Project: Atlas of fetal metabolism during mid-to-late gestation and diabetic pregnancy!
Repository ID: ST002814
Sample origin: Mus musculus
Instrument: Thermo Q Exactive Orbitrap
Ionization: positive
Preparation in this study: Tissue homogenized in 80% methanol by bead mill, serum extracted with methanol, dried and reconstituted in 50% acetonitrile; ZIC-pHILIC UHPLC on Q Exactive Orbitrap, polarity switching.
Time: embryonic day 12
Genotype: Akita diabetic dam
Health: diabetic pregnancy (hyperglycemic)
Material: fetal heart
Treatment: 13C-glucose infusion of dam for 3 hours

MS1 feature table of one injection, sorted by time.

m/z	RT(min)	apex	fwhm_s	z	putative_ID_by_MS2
546.3443	1.36	7.8e5	25	-
518.3383	1.36	4.6e5	11	-
504.3226	1.41	6.3e7	14	1
654.3303	1.41	2.9e7	17	1
487.2953	1.41	1.8e6	20	1
72.7028	1.41	1.7e6	14	-
294.8603	1.41	1.5e6	14	3
801.5505	1.41	1.3e6	14	1
672.3405	1.41	7.7e5	14	1
434.7791	1.41	6.7e5	20	2
384.5810	1.41	6.1e5	14	-
290.1883	1.41	6.0e5	17	3
72.8143	1.41	5.8e5	17	-
696.3518	1.41	5.8e5	14	-
292.1916	1.41	5.7e5	11	-
334.4782	1.41	5.2e5	20	-
362.9857	1.41	5.2e5	11	-
790.5352	1.41	4.2e5	31	-
876.5585	1.41	4.1e5	25	-
766.5306	1.41	4.1e5	31	-
836.5415	1.41	3.9e5	11	1
363.2366	1.41	3.8e5	28	-
350.2061	1.41	3.8e5	11	-
359.4818	1.41	3.0e5	11	-
638.3354	1.46	1.2e7	14	1
806.5673	1.46	4.5e6	22	1	C46H81NO8P+
256.8499	1.46	2.9e6	14	3
637.3023	1.46	1.8e6	17	1
351.2424	1.46	1.7e6	20	3
628.1934	1.46	1.7e6	17	1
389.2527	1.46	1.7e6	17	3
702.2120	1.46	1.6e6	14	1
441.7867	1.46	1.6e6	17	2
621.3083	1.46	1.4e6	17	1
680.4788	1.46	1.2e6	14	1
776.2303	1.46	1.1e6	14	1
554.1749	1.46	8.5e5	14	1
445.6349	1.46	7.6e5	14	3
764.5195	1.46	7.3e5	14	1
850.2485	1.46	7.1e5	11	1
